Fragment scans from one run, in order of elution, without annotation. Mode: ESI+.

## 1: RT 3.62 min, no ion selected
MZ | Int.
736.4542 | 27
730.3869 | 33
710.4700 | 23
709.5225 | 41
708.3807 | 98
706.5279 | 26
682.3746 | 61
681.3815 | 37
680.3768 | 88
654.2705 | 34
627.3786 | 47
626.3467 | 100
529.1599 | 23
480.2440 | 36

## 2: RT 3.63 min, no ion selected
MZ | Int.
736.4608 | 29
730.4026 | 24
710.4689 | 19
709.3697 | 55
708.4609 | 100
681.2939 | 29
680.4061 | 94
654.3732 | 20
651.3980 | 18
627.3316 | 27
626.3204 | 63
529.1156 | 19
513.1661 | 18
480.2674 | 40

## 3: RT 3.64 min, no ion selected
MZ | Int.
730.3243 | 38
722.3643 | 20
710.4348 | 21
709.4211 | 42
708.4865 | 67
682.4196 | 27
681.3492 | 39
680.4062 | 52
654.3964 | 25
651.4305 | 19
627.3445 | 40
626.3707 | 100
513.1309 | 20
480.3969 | 32

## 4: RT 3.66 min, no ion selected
MZ | Int.
736.5399 | 33
731.4662 | 16
730.3298 | 33
709.5062 | 32
708.4055 | 60
706.4089 | 23
682.3465 | 21
681.3898 | 30
680.3649 | 55
654.4496 | 24
627.3697 | 34
626.3348 | 100
513.1752 | 25
480.3013 | 15

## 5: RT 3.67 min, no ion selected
MZ | Int.
736.5378 | 33
730.3801 | 23
709.4452 | 27
708.3976 | 79
706.3723 | 16
682.4018 | 20
681.3854 | 18
680.3737 | 63
654.4261 | 30
627.3820 | 28
626.3157 | 100
529.3130 | 16
513.2227 | 24
480.2249 | 31

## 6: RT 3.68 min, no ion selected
MZ | Int.
737.4671 | 18
736.2997 | 32
730.4636 | 45
709.4435 | 33
708.4111 | 92
706.3022 | 22
682.3315 | 30
681.2908 | 28
680.3657 | 58
654.3008 | 20
651.3917 | 20
627.3682 | 34
626.3312 | 100
480.2821 | 40

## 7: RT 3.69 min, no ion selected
MZ | Int.
736.4496 | 27
730.4218 | 23
710.4283 | 23
709.3743 | 45
708.4152 | 72
706.3801 | 33
682.4280 | 19
681.3741 | 37
680.4004 | 61
654.3061 | 20
651.4081 | 21
627.3865 | 35
626.2907 | 100
480.2423 | 45

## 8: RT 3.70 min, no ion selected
MZ | Int.
736.5523 | 26
730.3839 | 16
709.4502 | 41
708.3992 | 100
706.3565 | 34
682.3672 | 21
681.4329 | 31
680.3564 | 90
654.2272 | 22
627.3120 | 52
626.3653 | 89
529.2958 | 14
513.1758 | 20
480.2321 | 35

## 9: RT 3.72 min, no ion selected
MZ | Int.
736.4949 | 36
730.3757 | 16
710.3524 | 21
709.3738 | 40
708.4193 | 82
681.4000 | 40
680.3789 | 65
655.4017 | 20
654.3801 | 18
651.5351 | 18
627.3290 | 49
626.3082 | 100
513.2244 | 28
480.4679 | 36

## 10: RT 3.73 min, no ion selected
MZ | Int.
736.4637 | 34
730.4847 | 20
710.3746 | 20
709.4714 | 38
708.4697 | 100
706.4488 | 20
682.4106 | 22
681.3819 | 22
680.3928 | 61
654.4251 | 27
627.3511 | 50
626.3511 | 96
513.1323 | 21
480.3135 | 40

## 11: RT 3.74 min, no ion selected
MZ | Int.
737.3507 | 16
736.4370 | 21
730.3045 | 23
722.4305 | 12
709.3333 | 25
708.4346 | 68
682.3758 | 28
681.3760 | 33
680.3946 | 52
654.3204 | 13
627.3699 | 28
626.3145 | 100
513.2168 | 13
480.3165 | 30

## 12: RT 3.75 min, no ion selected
MZ | Int.
736.4431 | 33
730.4308 | 27
709.4654 | 38
708.3815 | 84
706.5119 | 21
682.3629 | 32
681.4253 | 30
680.3732 | 67
654.3167 | 20
651.3887 | 25
627.3298 | 44
626.4655 | 100
529.2408 | 21
480.3228 | 30

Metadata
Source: Mus musculus
Instrument: TSQ Altis
Study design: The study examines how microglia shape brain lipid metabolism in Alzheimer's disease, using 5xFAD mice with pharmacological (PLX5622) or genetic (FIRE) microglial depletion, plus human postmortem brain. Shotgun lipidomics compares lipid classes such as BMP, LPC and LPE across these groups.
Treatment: control diet (OpenStandard Diet)
Material: cerebrum (brain)
Sample: sample source: Cerebrum; chromatography: None (Direct infusion)
Data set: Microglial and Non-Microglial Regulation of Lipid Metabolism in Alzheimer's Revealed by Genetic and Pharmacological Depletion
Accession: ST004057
